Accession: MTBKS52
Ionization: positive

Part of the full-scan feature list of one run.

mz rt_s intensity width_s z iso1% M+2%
504.446 1042 2.7e1 5 - - -
712.654 1042 2.3e1 3 - - -
1042.784 1042 2.2e1 3 - - -
579.561 1042 5.5e1 8 - - -
656.604 1042 4.9e1 9 - - -
716.686 1042 3.3e1 11 - - -
494.463 1042 3.0e1 5 - - -
744.729 1042 2.6e1 2 - - -
579.552 1043 6.0e1 15 - - -
591.553 1043 5.3e1 17 - - -
510.501 1043 5.3e1 8 - - -
567.567 1043 5.3e1 7 - - -
546.491 1043 5.2e1 3 - - -
614.552 1043 5.1e1 12 - - -
666.660 1043 4.5e1 7 - - -
686.634 1043 4.3e1 3 - - -
157.083 1043 4.3e1 8 - - -
561.515 1043 3.4e1 5 - - -
714.676 1043 3.1e1 5 - - -
393.284 1043 2.2e1 5 - - -
464.424 1043 2.1e1 5 - - -
672.620 1043 6.2e1 7 - - -
647.618 1043 5.0e1 24 - - -
690.671 1043 4.6e1 3 - - -
629.560 1043 4.5e1 5 - - -
659.622 1043 3.7e1 3 - - -
643.564 1043 3.5e1 5 - - -
528.525 1043 3.3e1 3 - - -
742.688 1043 2.2e1 2 - - -
700.212 1043 1.8e1 4 - - -
581.577 1044 5.7e1 13 - - -
586.524 1044 5.4e1 3 - - -
617.567 1044 5.2e1 7 - - -
598.612 1044 3.4e1 9 - - -
728.698 1044 3.2e1 9 - - -
520.479 1044 6.1e1 10 - - -
642.577 1044 4.8e1 5 - - -
570.588 1044 3.1e1 4 - - -
482.461 1044 3.0e1 10 - - -
698.662 1044 2.7e1 5 - - -
484.481 1044 2.5e1 3 - - -
516.448 1044 2.4e1 9 - - -
721.735 1044 2.1e1 4 - - -
669.587 1044 1.8e1 3 - - -
472.481 1044 1.5e1 5 - - -
197.974 1044 1.1e1 4 - - -
644.600 1045 6.8e1 27 1 65 -
607.581 1045 6.4e1 12 - - -
602.547 1045 5.4e1 6 - - -
569.584 1045 4.9e1 9 - - -
558.490 1045 3.9e1 18 - - -
555.555 1045 3.6e1 10 - - -
498.491 1045 3.4e1 9 - - -
483.455 1045 1.7e1 7 - - -
595.590 1045 6.4e1 7 - - -
413.263 1045 4.7e1 5 - - -
406.325 1045 3.6e1 15 - - -
703.695 1045 1.9e1 3 - - -
597.602 1046 4.9e1 7 - - -
586.504 1046 4.7e1 4 - - -
626.536 1046 2.6e1 3 - - -
566.876 1046 6.8e1 22 - - -
115.084 1046 6.6e1 45 - - -
553.541 1046 5.9e1 9 - - -
565.551 1046 5.1e1 5 - - -
539.518 1046 4.4e1 11 - - -
573.505 1046 2.8e1 11 - - -
732.730 1046 2.8e1 5 - - -
705.668 1046 2.5e1 4 - - -
521.475 1046 2.4e1 8 - - -
960.588 1046 2.2e1 4 - - -
658.615 1047 6.6e1 26 - - -
635.623 1047 6.0e1 7 - - -
702.668 1047 4.6e1 6 - - -
706.694 1047 3.4e1 6 - - -
698.639 1047 2.8e1 6 - - -
701.656 1047 2.5e1 6 - - -
357.266 1047 1.9e1 7 - - -
674.635 1047 6.3e1 8 - - -
652.651 1047 6.2e1 13 - - -
546.486 1047 4.5e1 6 - - -
537.499 1047 4.2e1 4 - - -
802.757 1047 3.5e1 5 - - -
707.710 1047 2.2e1 5 - - -
727.648 1047 1.2e1 5 - - -
617.558 1048 4.4e1 6 - - -
649.641 1048 4.3e1 4 - - -
934.481 1048 3.9e1 4 - - -
882.472 1048 3.3e1 4 - - -
487.364 1048 3.3e1 3 - - -
492.441 1048 2.6e1 10 - - -
748.426 1048 5.2e1 3 - - -
692.689 1048 4.5e1 6 1 52 -
704.691 1048 3.7e1 14 - - -
821.584 1048 2.8e1 4 - - -
527.525 1048 2.6e1 5 - - -
738.687 1048 2.5e1 7 - - -
519.444 1048 2.4e1 3 - - -
486.486 1048 2.0e1 5 - - -
454.430 1048 1.9e1 3 - - -
725.395 1049 6.9e1 3 - - -
805.461 1049 5.2e1 4 - - -
600.539 1049 5.2e1 10 - - -
1069.453 1049 4.6e1 3 - - -
747.405 1049 4.2e1 3 - - -
494.468 1049 3.3e1 11 - - -
682.630 1049 3.3e1 6 - - -
800.122 1049 6.7e1 3 - - -
526.514 1049 6.3e1 9 - - -
572.496 1049 4.9e1 4 - - -
589.539 1049 4.3e1 4 - - -
498.495 1049 4.2e1 5 - - -
687.638 1049 3.2e1 11 - - -
478.420 1049 2.8e1 3 - - -
511.488 1049 2.4e1 5 - - -
556.459 1049 1.6e1 5 - - -
638.650 1050 6.5e1 6 - - -
688.654 1050 5.3e1 5 - - -
667.667 1050 3.2e1 5 - - -
687.435 1050 2.3e1 5 - - -
547.496 1050 2.9e1 7 - - -
500.503 1050 2.8e1 8 - - -
545.474 1050 2.4e1 7 - - -
742.719 1050 2.0e1 3 - - -
740.681 1050 1.8e1 5 - - -
534.492 1051 6.6e1 19 - - -
623.614 1051 5.7e1 17 - - -
605.567 1051 5.7e1 26 - - -
628.573 1051 5.6e1 13 - - -
566.877 1051 4.8e1 3 - - -
615.542 1051 3.6e1 6 - - -
716.674 1051 3.3e1 8 - - -
659.618 1051 3.3e1 3 - - -
712.679 1051 3.0e1 6 - - -
487.355 1051 2.8e1 3 - - -
480.452 1051 2.8e1 10 - - -
522.493 1051 6.7e1 21 - - -
565.534 1051 5.5e1 4 - - -
651.639 1051 4.5e1 7 - - -
686.443 1051 3.8e1 6 - - -
533.473 1051 3.5e1 16 - - -
654.566 1051 3.1e1 5 - - -
507.461 1051 2.5e1 9 - - -
577.539 1052 4.9e1 6 - - -
611.614 1052 4.2e1 2 - - -
532.478 1052 4.0e1 19 - - -
631.578 1052 3.9e1 5 - - -
962.573 1052 1.7e1 7 - - -
607.587 1052 5.7e1 16 - - -
560.507 1052 5.3e1 19 - - -
506.464 1052 4.0e1 13 - - -
563.527 1052 3.9e1 8 - - -
482.450 1052 3.7e1 5 - - -
525.517 1052 3.1e1 7 - - -
959.585 1052 3.0e1 6 - - -
627.554 1052 2.7e1 4 - - -
722.741 1052 2.6e1 5 - - -
593.577 1053 6.4e1 17 - - -
664.655 1053 6.1e1 6 - - -
520.469 1053 5.4e1 6 - - -
690.674 1053 5.4e1 6 - - -
508.479 1053 5.3e1 16 - - -
607.591 1053 5.1e1 5 - - -
157.081 1053 4.7e1 7 - - -
642.581 1053 4.5e1 7 - - -
686.639 1053 4.5e1 4 - - -
496.478 1053 4.0e1 5 - - -
541.541 1053 3.1e1 8 - - -
495.451 1053 2.1e1 4 - - -
938.765 1053 2.0e1 3 - - -
658.608 1053 6.5e1 8 - - -
664.665 1053 6.5e1 8 - - -
635.620 1053 5.8e1 9 - - -
617.571 1053 4.2e1 8 - - -
637.628 1053 3.9e1 4 - - -
523.491 1053 3.8e1 3 - - -
728.695 1053 3.0e1 3 - - -
627.541 1053 2.8e1 4 - - -
597.599 1054 4.5e1 8 - - -
591.560 1054 4.3e1 3 - - -
663.654 1054 4.1e1 7 - - -
107.964 1054 2.1e1 5 - - -
217.103 1054 1.6e1 4 - - -
553.535 1054 4.2e1 8 - - -
704.674 1054 3.7e1 5 - - -
542.555 1054 3.4e1 6 - - -
535.490 1054 3.4e1 8 - - -
530.461 1054 2.4e1 3 - - -
511.482 1054 2.2e1 6 - - -
621.600 1055 5.5e1 6 - - -
571.485 1055 3.2e1 7 - - -
558.499 1055 2.7e1 6 - - -
619.594 1055 4.5e1 10 - - -
686.423 1055 4.0e1 6 - - -
357.256 1055 1.8e1 4 - - -
602.559 1056 7.0e1 5 - - -
413.259 1056 4.4e1 9 - - -
659.625 1056 2.9e1 2 - - -
102.126 1056 2.3e1 5 - - -
675.654 1056 2.9e1 4 - - -
787.829 1056 2.0e1 3 - - -
708.483 1056 1.9e1 9 - - -
431.918 1057 1.9e1 4 - - -
611.629 1057 3.3e1 4 - - -
498.497 1057 3.3e1 4 - - -
730.706 1057 2.4e1 9 - - -
729.667 1057 1.5e1 5 - - -
217.106 1057 1.2e1 4 - - -
734.790 1058 4.9e1 3 - - -
802.771 1058 4.6e1 8 - - -
704.689 1058 3.7e1 5 1 63 -
605.901 1058 3.6e1 11 - - -
1059.779 1058 2.6e1 5 - - -
624.849 1058 1.4e1 4 - - -
432.921 1058 1.1e1 5 - - -
1110.770 1058 6.3e1 3 - - -
1314.731 1058 3.9e1 5 - - -
670.607 1058 3.7e1 6 - - -
537.898 1058 3.4e1 7 - - -
469.917 1059 5.3e1 9 - - -
1178.747 1059 5.2e1 7 - - -
673.875 1059 4.6e1 9 - - -
1246.752 1059 4.4e1 5 - - -
447.905 1059 3.3e1 4 - - -
1142.696 1059 3.2e1 5 - - -
1217.772 1059 1.7e1 4 - - -
1482.632 1059 1.4e1 4 - - -
633.604 1059 4.8e1 3 - - -
802.788 1059 4.4e1 7 - - -
1006.740 1059 4.2e1 8 - - -
157.080 1059 4.1e1 4 - - -
877.832 1059 3.9e1 8 - - -
1382.727 1059 3.4e1 9 - - -
603.545 1059 3.3e1 4 - - -
666.798 1059 3.0e1 4 - - -
518.463 1059 3.0e1 3 - - -
584.604 1059 2.9e1 4 - - -
527.524 1059 2.3e1 6 - - -
940.787 1059 1.7e1 5 - - -
1262.721 1059 1.6e1 5 - - -
961.554 1059 1.6e1 5 - - -
854.801 1059 1.5e1 4 - - -
567.550 1060 4.4e1 4 - - -
692.680 1060 3.9e1 3 - - -
665.672 1060 3.4e1 5 - - -
542.549 1060 3.4e1 4 - - -
533.471 1060 3.3e1 4 - - -
1013.792 1060 2.4e1 5 - - -
393.299 1060 2.1e1 4 - - -
326.872 1060 1.9e1 5 - - -
466.432 1060 1.9e1 7 - - -
741.867 1060 4.1e1 13 - - -
537.906 1060 3.1e1 7 - - -
694.475 1060 3.0e1 3 - - -
703.859 1060 2.2e1 7 - - -
977.776 1060 1.7e1 3 - - -
650.639 1061 6.6e1 3 - - -
938.753 1061 3.6e1 6 - - -
654.578 1061 3.4e1 4 - - -
735.771 1061 1.6e1 6 - - -
702.667 1061 4.1e1 6 - - -
525.512 1061 3.1e1 8 - - -
406.321 1061 3.1e1 6 - - -
559.477 1061 2.8e1 5 - - -
447.895 1061 2.7e1 4 - - -
787.819 1061 2.5e1 7 - - -
443.321 1061 1.9e1 6 - - -
650.829 1061 1.7e1 5 - - -
294.932 1061 1.6e1 5 - - -
672.626 1062 5.0e1 8 - - -
512.511 1062 4.3e1 7 - - -
557.456 1062 2.5e1 5 - - -
1142.710 1062 2.4e1 4 - - -
507.458 1062 1.8e1 2 - - -
498.497 1062 4.2e1 6 - - -
605.884 1062 3.7e1 13 - - -
615.545 1062 3.4e1 3 - - -
569.579 1062 3.3e1 6 - - -
466.439 1062 1.9e1 4 - - -
452.399 1062 1.7e1 5 - - -
524.511 1063 6.3e1 7 - - -
572.506 1063 4.9e1 5 - - -
657.592 1063 3.1e1 6 - - -
615.561 1063 2.9e1 8 - - -
728.700 1063 2.6e1 8 - - -
480.439 1063 2.2e1 4 - - -
676.659 1063 6.4e1 19 - - -
586.521 1063 4.8e1 17 - - -
591.550 1063 4.8e1 7 - - -
567.558 1063 4.7e1 5 - - -
617.580 1063 4.1e1 4 - - -
535.489 1063 3.4e1 3 - - -
484.477 1063 2.6e1 6 - - -
527.418 1063 2.1e1 2 - - -
1029.778 1063 1.5e1 5 - - -
674.636 1064 6.0e1 4 - - -
532.471 1064 4.2e1 2 - - -
570.591 1064 3.7e1 8 - - -
496.478 1064 3.6e1 10 - - -
659.605 1064 3.1e1 5 - - -
543.451 1064 2.0e1 4 - - -
130.083 1064 1.4e1 2 - - -
660.627 1064 6.9e1 5 - - -
638.633 1064 6.7e1 4 - - -
548.508 1064 6.7e1 17 - - -
526.520 1064 6.7e1 9 - - -
508.472 1064 5.9e1 4 - - -
520.482 1064 5.0e1 7 - - -
704.703 1064 4.9e1 4 - - -
658.610 1065 6.1e1 5 - - -
670.622 1065 4.8e1 9 - - -
631.574 1065 4.4e1 7 - - -
512.512 1065 4.4e1 3 - - -
523.490 1065 3.7e1 8 - - -
498.487 1065 3.3e1 5 - - -
521.483 1065 2.9e1 6 - - -
470.461 1065 1.9e1 4 - - -
502.421 1065 1.5e1 5 - - -
678.674 1065 6.7e1 7 - - -
602.545 1065 6.6e1 5 1 58 -
614.555 1065 5.6e1 7 - - -
619.585 1065 5.2e1 7 - - -
710.646 1065 1.9e1 6 - - -
143.067 1065 1.6e1 5 - - -
702.849 1066 6.5e1 2 - - -
652.661 1066 6.3e1 5 1 40 -
506.459 1066 3.9e1 3 - - -
702.670 1066 3.8e1 3 - - -
494.464 1066 3.5e1 7 - - -
528.546 1066 3.3e1 5 - - -
660.639 1067 6.9e1 7 - - -
686.642 1067 4.9e1 4 - - -
551.533 1067 4.2e1 4 - - -
549.500 1067 3.7e1 4 - - -
531.449 1067 2.5e1 5 - - -
756.717 1067 1.5e1 4 - - -
534.489 1067 6.1e1 12 - - -
522.497 1067 6.0e1 7 - - -
520.479 1067 4.5e1 3 - - -
700.656 1067 3.5e1 5 - - -
544.474 1067 2.9e1 4 - - -
561.505 1067 2.6e1 3 - - -
105.952 1068 5.3e1 4 - - -
665.656 1068 4.2e1 6 - - -
611.619 1068 3.6e1 5 - - -
691.666 1068 3.9e1 3 - - -
462.816 1069 6.6e1 4 - - -
304.879 1069 7.0e1 4 - - -
137.964 1069 7.0e1 3 - - -
103.506 1069 6.2e1 3 - - -
613.651 1069 3.1e1 5 - - -
488.815 1070 5.8e1 4 - - -
313.897 1070 4.8e1 3 - - -
108.958 1070 3.3e1 2 - - -
244.885 1070 2.2e1 5 - - -
165.982 1070 6.5e1 6 - - -
420.787 1070 5.6e1 6 - - -
246.863 1070 4.1e1 3 - - -
158.002 1070 3.5e1 4 - - -
163.987 1071 2.9e1 10 - - -
214.883 1072 2.0e1 4 - - -
213.885 1072 6.0e1 5 - - -
153.008 1072 1.6e1 4 - - -
243.880 1073 4.3e1 4 - - -
139.925 1073 2.7e1 2 - - -
110.519 1073 2.7e1 5 - - -
133.929 1073 6.0e1 4 - - -
294.861 1073 5.9e1 4 - - -
282.905 1073 5.5e1 5 - - -
173.962 1073 1.5e1 4 - - -
411.767 1073 1.2e1 7 - - -
254.911 1074 3.5e1 4 - - -
124.954 1074 2.1e1 5 - - -
299.893 1074 4.6e1 3 - - -
398.758 1075 2.1e1 4 - - -
453.779 1075 6.8e1 3 - - -
287.882 1075 6.5e1 3 - - -
304.883 1075 5.1e1 5 - - -
409.785 1075 1.2e1 5 - - -
139.969 1076 7.0e1 4 - - -
125.962 1076 2.9e1 4 - - -
271.885 1076 2.7e1 5 - - -
103.956 1076 1.9e1 4 - - -
117.938 1076 4.0e1 2 - - -
263.860 1076 2.9e1 5 - - -
151.946 1076 1.9e1 4 - - -
171.989 1077 5.4e1 10 - - -
140.954 1077 3.7e1 7 - - -
110.517 1077 3.3e1 9 - - -
146.976 1077 2.9e1 6 - - -
105.958 1077 1.4e1 4 - - -
112.514 1077 1.1e1 6 - - -
127.453 1077 2.0e1 11 - - -
500.751 1077 2.0e1 6 - - -
405.787 1077 1.6e1 6 - - -
456.754 1077 1.6e1 5 - - -
155.982 1078 2.6e1 4 - - -
185.915 1078 2.6e1 6 - - -
206.434 1078 1.8e1 4 - - -
104.952 1078 1.1e1 4 - - -
